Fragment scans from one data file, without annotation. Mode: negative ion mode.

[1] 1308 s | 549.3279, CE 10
mass  height
549.3273  100
549.2732  5
549.4523  1
549.2238  1

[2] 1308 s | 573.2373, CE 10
mass  height
573.2365  100
112.9846  1

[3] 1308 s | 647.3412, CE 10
mass  height
647.3402  100
112.9846  11
346.3009  1

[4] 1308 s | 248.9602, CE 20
mass  height
112.9851  100
180.9119  3
220.9287  3
154.9728  3
137.0235  2
113.9880  2

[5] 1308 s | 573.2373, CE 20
mass  height
573.2369  100
505.3380  3
113.0243  2
175.0247  2
96.9599  1
504.3263  1
415.1372  1
112.9853  1
522.3185  1
174.9555  1
61.9881  1
242.9434  1
368.8893  1

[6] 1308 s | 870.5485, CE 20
mass  height
112.9864  100
297.0749  6
482.1668  4
298.0779  3
481.1633  2

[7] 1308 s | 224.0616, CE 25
mass  height
224.0616  100
96.9599  50
98.9557  2
207.1023  1
181.1228  1

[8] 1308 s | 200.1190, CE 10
mass  height
200.1189  100
199.1335  2
199.0974  1

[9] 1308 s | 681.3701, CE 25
mass  height
505.3377  100
329.2337  50
681.3702  49
351.2158  36
506.3416  20
352.2185  7
330.2367  6
113.0249  5
175.0251  3
168.0438  2

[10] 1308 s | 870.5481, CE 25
mass  height
112.9871  100
245.0501  11
383.1541  9
279.2341  3
384.1577  3

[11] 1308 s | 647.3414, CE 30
mass  height
647.3403  100
154.9952  39
551.3226  24
215.0165  21
573.3040  19
112.9845  14
113.0236  12
471.2957  9
175.0237  7
152.9946  6
102.9554  6
96.9589  6
72.9920  5
552.3265  5
133.0130  4
574.3079  4
511.2520  4
153.0156  4
331.2631  4
238.9307  3
472.3065  3
85.0283  3

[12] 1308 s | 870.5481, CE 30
mass  height
112.9871  100
245.0500  17
383.1540  12
279.2342  6
384.1572  4

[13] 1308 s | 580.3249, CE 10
mass  height
520.3035  100
580.3244  100
521.3067  20

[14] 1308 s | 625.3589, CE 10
mass  height
625.3581  100

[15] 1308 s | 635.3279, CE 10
mass  height
635.3271  100
459.2951  1

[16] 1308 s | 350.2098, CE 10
mass  height
350.2094  100
78.9588  1

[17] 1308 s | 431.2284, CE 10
mass  height
431.2284  100
294.8853  1

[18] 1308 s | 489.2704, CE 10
mass  height
489.2699  100
112.9851  1

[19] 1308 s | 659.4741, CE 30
mass  height
329.2330  100
168.0428  10
330.2363  9
78.9588  3

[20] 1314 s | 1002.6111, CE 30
mass  height
245.0496  100
246.0529  4
165.0929  2

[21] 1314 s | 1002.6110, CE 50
mass  height
245.0495  100
165.0927  46
80.9660  17
79.9582  8
246.0528  4

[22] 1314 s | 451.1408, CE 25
mass  height
383.1532  100
384.1565  17
96.9604  2

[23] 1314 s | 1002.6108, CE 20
mass  height
245.0492  100
246.0526  4

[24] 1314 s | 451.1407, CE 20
mass  height
383.1532  100
384.1564  18
451.1414  14

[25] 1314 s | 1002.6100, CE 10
mass  height
245.0484  100
246.0516  3

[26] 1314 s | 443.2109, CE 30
mass  height
443.2104  100
74.0250  2
96.9603  1
113.0245  1
85.0297  1
102.9569  1
112.9855  1
325.2173  1

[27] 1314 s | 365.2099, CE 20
mass  height
329.2329  100
330.2363  18
321.2069  5
152.9954  2

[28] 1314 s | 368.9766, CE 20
mass  height
168.9890  100
368.9762  79
218.9859  28
118.9923  6
164.9270  3
169.9924  2

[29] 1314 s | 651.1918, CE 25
mass  height
245.0492  100
383.1534  19
651.1909  12
246.0525  5
384.1567  2
475.3272  2

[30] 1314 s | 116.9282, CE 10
mass  height
116.9281  100
99.9254  1
73.0292  1
71.0499  1

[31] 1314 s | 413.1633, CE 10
mass  height
413.1629  100
412.1875  1
413.1975  1

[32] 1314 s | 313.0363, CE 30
mass  height
245.0488  100
246.0521  8
165.0920  2

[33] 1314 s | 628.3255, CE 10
mass  height
568.3035  100
628.3244  77
569.3066  17
293.1392  13
245.0484  3
294.1424  2

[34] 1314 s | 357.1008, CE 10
mass  height
357.1005  100
357.2633  2
357.2084  1

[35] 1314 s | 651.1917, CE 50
mass  height
245.0491  100
96.9605  25
165.0924  19
80.9656  10
383.1534  9
246.0525  5
79.9578  4
85.0300  3
75.0093  2

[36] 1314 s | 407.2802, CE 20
mass  height
407.2796  100

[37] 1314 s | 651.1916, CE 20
mass  height
245.0491  100
651.1910  68
383.1533  18
246.0524  5
113.0247  3
475.3280  3
175.0250  3
384.1566  2

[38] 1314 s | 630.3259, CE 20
mass  height
630.3252  100
245.0490  28
246.0525  6
383.1539  6
495.1657  3
224.0616  2
112.9854  1
517.2321  1
247.0443  1
611.2819  1
175.0245  1
113.0246  1
384.1572  1

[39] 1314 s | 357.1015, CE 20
mass  height
357.1011  100
79.9577  3
243.0335  1
311.2229  1

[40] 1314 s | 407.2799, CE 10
mass  height
407.2795  100

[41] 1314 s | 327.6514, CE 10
mass  height
327.6513  100
190.9280  2

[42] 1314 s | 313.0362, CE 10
mass  height
245.0486  100
313.0362  51
246.0519  7
268.9827  3

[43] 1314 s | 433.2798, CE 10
mass  height
433.2794  100
286.0507  1
117.0087  1
387.0179  1
72.9374  1
178.1475  1

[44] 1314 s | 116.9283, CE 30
mass  height
116.9283  100
99.9256  91
100.9257  2

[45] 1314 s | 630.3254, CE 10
mass  height
630.3241  100
245.0482  39
246.0516  10
383.1522  3
495.1643  2
384.1547  2
112.9847  2

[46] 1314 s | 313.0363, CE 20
mass  height
245.0487  100
246.0521  8

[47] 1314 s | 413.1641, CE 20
mass  height
413.1635  100
96.9606  1

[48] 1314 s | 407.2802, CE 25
mass  height
407.2797  100

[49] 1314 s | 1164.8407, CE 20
mass  height
407.2799  100
742.5384  21
279.2328  19
408.2835  13
255.2327  5
743.5414  5

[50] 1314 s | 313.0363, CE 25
mass  height
245.0487  100
246.0520  8

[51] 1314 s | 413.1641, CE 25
mass  height
413.1635  100
96.9606  1

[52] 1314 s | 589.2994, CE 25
mass  height
589.2983  100
303.2322  15
255.1495  10
287.1393  10
304.2351  6
112.9844  6
257.1652  5
289.1562  4
288.1424  4
248.9596  4
256.1524  4
420.2271  3
466.2323  3
545.3124  3
376.2382  2
180.9715  2
241.0857  2
464.2158  2
175.0233  2
243.1490  2
113.0230  2
465.2223  2

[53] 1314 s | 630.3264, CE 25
mass  height
630.3252  100
245.0489  47
383.1534  13
246.0523  12
224.0618  10
384.1566  3
113.0246  2
247.0436  2
495.1667  2
517.2341  2
611.2815  1
112.9857  1
175.0247  1
116.9285  1
174.9561  1

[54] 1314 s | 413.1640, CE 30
mass  height
413.1635  100
96.9606  2

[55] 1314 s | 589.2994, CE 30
mass  height
589.2984  100
303.2322  24
255.1497  16
287.1395  12
112.9847  10
304.2357  9
288.1430  8
120.0809  7
256.1531  7
289.1565  6
257.1664  6
376.2389  6
113.0233  4
243.1490  4
122.0601  4
124.0755  4
420.2285  4
421.2331  4
253.1701  4
248.9595  4
180.9718  3
377.2423  3

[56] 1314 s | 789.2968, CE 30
mass  height
383.1533  100
384.1566  10
245.0491  9
96.9604  4
789.2953  4
279.2332  2

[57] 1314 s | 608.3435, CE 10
mass  height
608.3427  100
607.3463  1

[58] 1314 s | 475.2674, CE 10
mass  height
475.2668  100
475.3292  1
474.3174  1

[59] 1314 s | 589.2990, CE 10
mass  height
589.2976  100
528.3079  2
529.3110  1

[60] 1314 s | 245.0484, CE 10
mass  height
245.0482  100

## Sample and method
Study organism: Homo sapiens
Data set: Recurrent unidentified spectra of human plasma (consensus spectra)
